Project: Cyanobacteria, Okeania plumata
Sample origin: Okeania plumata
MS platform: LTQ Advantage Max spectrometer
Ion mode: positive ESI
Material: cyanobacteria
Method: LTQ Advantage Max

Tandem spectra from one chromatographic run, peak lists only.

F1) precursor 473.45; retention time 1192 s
201.202  10
245.019  11
305.242  62
306.886  11
311.330  13
330.002  14
336.885  11
339.016  13
347.378  12
360.333  25
387.002  20
400.448  24
402.470  31
413.092  12
414.259  9
415.330  13
429.295  37
430.363  49
431.505  13
435.851  17
441.405  35
444.537  35
445.455  24
446.368  12
455.331  100
456.319  13
458.279  40
459.350  36

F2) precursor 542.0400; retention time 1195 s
287.006  5
381.081  5
389.289  9
406.466  6
429.183  5
430.670  8
444.451  5
459.514  5
473.102  6
478.435  6
483.488  9
484.534  6
485.369  7
495.962  10
496.841  5
498.064  14
499.426  5
506.374  50
507.315  13
509.437  100
510.429  11
512.290  8
513.212  5
520.092  7
521.241  6
523.390  32
524.418  40
540.519  7

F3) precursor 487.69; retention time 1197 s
143.118  11
171.949  15
203.217  10
215.230  92
264.129  17
280.028  12
311.313  19
360.280  100
362.375  14
395.188  11
415.209  17
426.839  21
427.846  31
430.391  14
432.121  25
440.934  41
442.350  14
444.018  20
449.055  18
454.884  16
459.073  73
460.101  61
461.153  30
469.413  72
470.561  43
472.283  44
473.115  39
478.366  11

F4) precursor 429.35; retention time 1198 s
127.131  10
163.156  11
184.236  10
218.236  22
259.319  9
261.170  11
275.106  17
293.167  50
301.194  11
308.754  13
317.210  21
327.121  14
329.276  18
363.713  15
369.190  16
385.288  24
387.433  29
396.219  11
399.392  10
400.424  26
401.363  63
402.286  34
408.064  14
411.502  51
414.296  76
415.279  100
419.864  43
427.437  17

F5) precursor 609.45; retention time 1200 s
515.421  4
531.345  23
532.384  9
549.388  3
559.296  10
560.294  5
563.295  3
565.282  25
577.290  9
591.250  100
592.362  31

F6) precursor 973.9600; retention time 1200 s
360.965  16
380.447  22
402.439  23
490.081  32
521.339  30
524.852  77
535.288  16
544.465  15
567.115  19
632.833  19
635.038  32
654.713  45
675.351  18
706.736  60
717.473  19
745.217  22
859.670  63
871.352  17
892.953  85
913.703  16
926.620  19
937.230  18
939.457  22
941.459  51
942.064  27
955.460  100
956.125  34
956.906  19

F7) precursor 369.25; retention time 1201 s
309.270  100

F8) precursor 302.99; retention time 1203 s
109.094  11
120.961  14
147.068  13
148.997  9
160.933  20
169.159  8
175.116  22
177.160  11
179.157  6
181.094  7
185.157  9
187.093  16
191.200  7
192.957  9
197.160  8
201.115  26
205.012  8
207.221  22
219.222  8
221.138  29
229.113  8
233.268  12
243.210  40
247.217  26
257.279  31
261.156  24
267.275  38
285.265  100

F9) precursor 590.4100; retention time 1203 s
499.448  10
515.325  4
518.209  6
530.359  100
531.349  52
558.805  3
559.458  14

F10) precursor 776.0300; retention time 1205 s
406.960  8
495.292  11
498.498  11
523.383  7
571.199  100
572.325  24
579.639  30
606.280  12
633.516  12
639.128  49
648.408  16
649.576  8
670.574  10
677.605  11
682.801  13
688.582  10
689.467  17
702.409  12
707.240  23
707.992  24
714.749  16
716.253  22
736.442  9
739.241  23
740.671  12
743.973  22
757.350  76
758.286  27

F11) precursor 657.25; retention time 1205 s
579.202  5
603.227  5
606.256  8
607.201  4
621.209  3
624.299  12
625.265  5
638.367  36
639.215  100
640.099  10

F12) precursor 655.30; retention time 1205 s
563.077  5
591.236  4
605.223  53
606.470  3
623.198  42
636.607  14
637.221  100
638.077  4

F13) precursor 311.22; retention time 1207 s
97.102  16
99.958  6
142.869  68
149.131  6
151.190  7
157.173  8
160.933  15
177.035  38
179.162  11
188.916  29
196.179  11
198.840  5
229.282  9
237.184  23
241.139  10
247.181  13
255.235  6
267.073  18
275.278  35
279.150  38
281.192  8
284.159  13
285.170  14
288.012  8
291.294  13
293.195  100
294.358  85
302.839  14

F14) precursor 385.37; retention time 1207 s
293.185  3
317.254  3
324.278  9
331.016  4
344.342  10
345.199  4
347.097  3
356.161  6
357.276  13
358.236  32
359.228  11
367.235  11
368.282  8
369.220  24
370.185  72
371.273  100
383.248  24

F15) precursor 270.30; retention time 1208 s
105.083  10
122.872  13
129.159  8
146.130  56
146.983  9
148.110  10
150.154  6
157.131  7
158.125  18
162.078  6
171.132  30
185.108  29
185.953  22
199.086  23
201.048  10
214.093  100
217.198  6
226.259  12
238.163  15
241.981  10
253.187  10
255.754  84

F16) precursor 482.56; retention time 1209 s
161.036  9
314.292  14
316.259  15
322.395  11
330.398  14
332.310  8
334.335  23
342.249  14
356.343  22
362.305  36
370.377  8
374.427  8
386.382  8
388.377  18
402.436  13
412.285  14
416.410  8
426.128  13
427.493  16
440.317  16
442.333  9
453.301  12
454.447  42
455.462  43
464.399  64
465.427  22
467.306  29
468.333  100

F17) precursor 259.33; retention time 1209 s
84.910  11
92.997  5
95.003  7
123.047  10
135.064  14
145.021  11
156.086  6
157.036  43
159.135  20
163.143  10
164.944  5
171.080  36
173.071  14
175.118  86
177.203  14
185.185  34
186.184  4
189.037  17
198.964  6
201.156  69
203.235  25
215.186  23
216.235  6
217.261  14
227.233  5
230.959  17
241.277  100
244.064  14

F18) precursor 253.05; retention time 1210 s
109.045  11
110.900  5
123.053  7
128.998  4
133.053  12
147.156  13
149.078  4
161.202  4
173.016  7
179.185  6
182.891  12
195.134  19
207.028  5
208.124  6
223.183  11
225.257  49
235.185  100
238.775  15

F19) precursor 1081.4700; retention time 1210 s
355.259  5
468.323  8
485.248  11
581.424  28
694.328  59
726.461  6
727.419  5
743.204  8
791.455  9
924.344  3
951.890  8
952.542  100

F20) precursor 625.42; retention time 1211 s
551.423  33
552.295  51
553.405  15
565.315  100
566.355  40
581.370  4
593.350  16
594.341  5
607.255  8

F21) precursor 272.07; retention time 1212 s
94.914  11
99.924  15
104.040  7
120.010  23
159.072  14
160.075  15
161.101  4
162.102  17
186.207  19
189.993  13
201.227  10
216.120  7
230.001  6
236.160  7
244.108  51
248.900  9
250.854  8
254.194  100
255.197  22
257.150  10

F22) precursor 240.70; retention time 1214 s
83.921  10
107.849  29
123.900  27
131.132  24
133.146  34
155.157  26
171.163  23
195.101  24
196.878  21
199.218  100
213.013  21

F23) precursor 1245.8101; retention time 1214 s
925.550  7
926.691  4
941.754  4
987.849  3
1088.793  8
1089.685  5
1090.569  4
1091.647  4
1116.641  4
1131.652  7
1132.594  4
1134.575  30
1135.605  21
1157.746  7
1158.903  3
1173.566  6
1174.750  4
1183.501  3
1200.989  9
1201.651  100
1202.740  66
1217.671  17
1218.669  12
1227.634  30
1228.755  26

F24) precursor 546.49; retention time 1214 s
200.240  3
236.148  100
237.165  10
290.359  4
322.219  16
323.279  7
330.181  5
358.339  3
360.151  4
370.340  9
411.256  4
474.314  88
475.347  25
487.413  7
500.451  3
501.403  10
519.419  5
528.372  47
529.443  25

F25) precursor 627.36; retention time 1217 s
522.531  6
523.375  18
537.735  4
538.396  8
539.511  43
540.344  77
541.519  4
549.327  4
552.376  9
553.321  11
554.315  8
565.428  7
566.464  38
567.386  60
568.313  17
581.433  3
582.744  21
583.383  40
584.379  4
595.072  4
609.150  100
610.280  6

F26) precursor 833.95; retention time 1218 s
283.177  17
393.300  11
449.284  11
472.440  17
502.446  15
538.382  23
539.200  10
539.866  20
548.529  32
549.560  12
589.015  15
589.816  11
641.224  15
664.081  13
671.406  11
697.429  23
700.347  10
721.722  11
754.199  11
771.435  31
775.531  52
787.235  20
794.955  18
796.907  18
802.533  13
804.607  17
815.405  100
816.340  37

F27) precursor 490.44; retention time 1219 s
168.995  18
175.998  49
266.142  100
267.180  10
322.130  4

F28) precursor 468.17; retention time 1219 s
169.047  6
195.213  8
209.229  7
215.140  11
239.975  10
287.332  7
305.796  6
350.207  7
354.380  6
356.356  6
367.287  11
381.267  14
397.376  13
409.433  25
423.194  5
424.335  11
426.334  6
428.524  6
432.314  7
436.140  5
438.135  20
439.344  12
440.354  36
441.309  22
450.248  39
451.303  12
453.317  59
454.418  100

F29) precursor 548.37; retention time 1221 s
308.280  25
324.258  4
380.231  100
381.320  5
458.275  4
476.316  50
477.442  6
490.343  58
502.344  5
530.378  31
531.345  5

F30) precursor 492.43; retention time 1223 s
169.061  26
170.075  11
170.936  4
176.004  63
177.001  41
178.105  12
266.108  73
267.110  100
268.189  59
321.850  3
322.937  4
324.118  6
405.309  5
420.460  15
433.525  7
434.364  40
448.505  4
464.258  19
465.420  6
474.391  4
475.489  4
478.384  14

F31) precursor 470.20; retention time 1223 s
134.103  26
135.148  7
161.040  100
163.109  5
179.044  87
180.104  23
191.225  15
197.082  47
204.206  5
259.287  6
273.303  12
357.339  8
363.330  6
386.146  7
392.392  23
399.073  7
410.417  11
413.177  5
413.968  12
426.477  11
438.807  10
441.180  25
442.351  46
443.298  33
452.470  23
454.294  6
455.160  77
456.348  45

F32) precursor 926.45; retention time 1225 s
553.193  10
663.365  5
689.335  3
707.245  10
724.121  4
756.242  6
794.260  11
795.371  4
826.288  6
858.276  8
864.327  10
876.315  37
877.305  11
880.488  12
881.456  6
890.289  39
891.465  11
894.300  14
895.405  5
908.294  100
909.398  27

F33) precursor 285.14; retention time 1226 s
85.057  4
88.002  51
102.044  10
109.042  6
135.103  4
136.055  5
145.121  3
149.091  4
173.126  3
176.973  18
187.172  4
201.011  4
203.115  4
211.080  5
229.146  3
234.775  5
238.210  5
240.276  4
243.202  3
249.232  4
252.880  23
267.095  56
269.814  9
270.747  100

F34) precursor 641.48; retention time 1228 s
203.153  5
209.086  4
221.104  6
235.283  3
263.277  3
289.236  4
323.245  4
355.280  5
377.287  5
443.203  4
483.275  5
507.290  3
527.408  3
537.312  5
549.308  71
554.411  12
555.434  6
563.284  14
581.397  13
582.306  5
597.469  4
598.333  4
609.336  4
623.276  100
624.362  18

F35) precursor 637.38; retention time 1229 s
559.324  16
605.395  6
619.169  100
620.292  16

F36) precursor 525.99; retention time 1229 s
196.964  15
378.449  16
419.223  23
423.294  44
433.887  13
438.291  86
439.343  32
451.700  42
461.410  22
470.033  24
475.223  13
479.126  14
482.316  20
483.995  17
489.577  14
493.504  29
495.445  34
497.302  16
498.106  21
498.928  21
499.766  17
504.895  58
507.547  72
508.456  29
509.983  71
511.179  100
511.913  37
524.238  13

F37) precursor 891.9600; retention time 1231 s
335.304  14
490.435  55
525.060  14
535.071  12
553.601  15
600.488  27
613.103  24
620.344  17
621.329  27
654.342  21
657.096  17
661.400  23
671.642  14
683.609  21
685.174  10
691.724  10
726.357  9
737.601  15
755.546  22
756.213  76
812.725  10
816.858  11
819.440  9
828.588  17
855.611  28
859.362  16
860.404  100
874.066  36

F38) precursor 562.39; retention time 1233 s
176.035  10
241.088  48
338.115  100
339.223  7
393.999  5

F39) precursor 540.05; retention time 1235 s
260.001  6
300.043  6
306.279  9
332.074  11
423.347  11
434.092  8
435.328  6
448.382  13
449.488  6
451.322  28
451.938  6
466.246  6
467.472  18
477.543  62
478.422  24
479.538  17
485.454  38
495.495  100
496.542  24
503.415  34
504.584  8
510.358  29
511.450  7
512.337  20
513.340  11
521.623  54
522.600  22
524.320  7

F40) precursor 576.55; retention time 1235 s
308.170  24
324.166  5
380.250  100
381.271  14
504.325  44
505.424  10
548.210  3
558.381  27
559.440  9

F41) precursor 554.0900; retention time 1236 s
183.907  11
232.781  15
251.294  11
274.815  10
296.046  7
325.205  6
328.133  8
339.407  7
350.394  10
362.283  7
370.286  13
421.871  21
445.072  9
463.343  17
465.342  7
481.207  16
482.267  22
491.353  6
495.443  16
496.593  9
500.488  6
505.564  7
511.369  9
518.665  9
521.506  74
522.326  14
535.449  55
536.455  100

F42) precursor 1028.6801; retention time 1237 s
354.405  37
535.080  27
539.513  15
698.050  13
713.712  6
715.777  10
719.318  100
797.639  6
823.160  24
833.566  9
834.567  31
891.360  5
903.030  25
915.612  58
964.441  34
970.872  38
992.012  17
1010.054  10

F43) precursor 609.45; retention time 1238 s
531.337  11
559.304  4
591.234  100
592.265  14

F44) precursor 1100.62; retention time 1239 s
391.957  3
535.483  3
644.729  7
699.259  15
716.627  8
724.445  5
905.415  8
915.382  7
953.391  9
984.298  14
987.032  12
1020.603  12
1029.326  100
1030.116  6
1037.815  7
1046.545  9
1062.909  4
1064.687  7
1068.717  5
1081.244  9
1082.290  4

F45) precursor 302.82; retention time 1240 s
111.006  6
126.837  5
133.055  4
145.034  3
150.896  4
163.016  3
173.048  5
180.877  3
187.127  6
192.856  3
197.117  4
203.089  5
219.963  4
230.226  4
231.054  6
241.072  9
284.262  100
285.217  33

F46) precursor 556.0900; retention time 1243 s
257.813  8
268.130  4
275.059  100
276.236  14
277.164  8
314.900  5
318.280  4
333.314  8
365.331  4
393.262  8
394.370  5
404.664  15
469.238  10
476.403  7
483.219  10
484.082  5
495.717  7
497.135  4
499.508  4
507.922  4
511.343  6
513.211  4
525.354  12
537.510  31
538.455  13
547.281  6

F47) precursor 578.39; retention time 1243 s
308.175  17
309.194  16
324.261  3
325.238  3
380.207  65
381.181  100
382.236  14
504.603  15
505.360  50
506.336  12
559.337  46
560.324  9

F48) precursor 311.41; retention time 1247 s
91.860  3
92.927  6
95.058  4
101.993  8
115.946  11
120.849  13
129.032  5
131.069  3
134.915  17
143.048  19
159.198  6
161.115  54
177.013  12
201.220  3
203.048  13
227.196  8
235.179  4
251.262  10
255.010  19
262.294  3
268.142  13
269.319  8
275.231  32
276.243  8
279.119  100
293.193  20
297.272  8
302.123  5

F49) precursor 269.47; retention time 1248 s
93.043  11
107.065  15
109.019  14
119.144  34
121.067  17
122.953  11
135.136  11
143.123  7
145.086  7
147.161  33
149.122  12
161.041  20
163.180  9
171.116  20
173.102  31
175.129  71
185.052  57
199.134  75
201.121  16
213.098  100
214.040  13
224.981  8
227.219  71
241.267  45
251.312  32
254.144  12
255.320  18
265.765  10

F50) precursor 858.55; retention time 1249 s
308.191  4
380.211  18
476.370  5
530.372  5
548.341  100
549.376  17
690.369  18
691.427  3

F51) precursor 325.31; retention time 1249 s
107.057  11
134.981  20
137.110  17
142.829  20
161.117  18
185.074  21
188.956  28
199.211  20
208.909  41
214.211  23
216.751  22
219.238  25
227.988  15
237.114  9
240.182  20
250.903  20
269.095  12
275.145  20
279.008  16
281.071  44
292.296  30
295.150  21
297.211  20
307.255  100
310.053  45
311.235  33
313.965  27
323.316  17
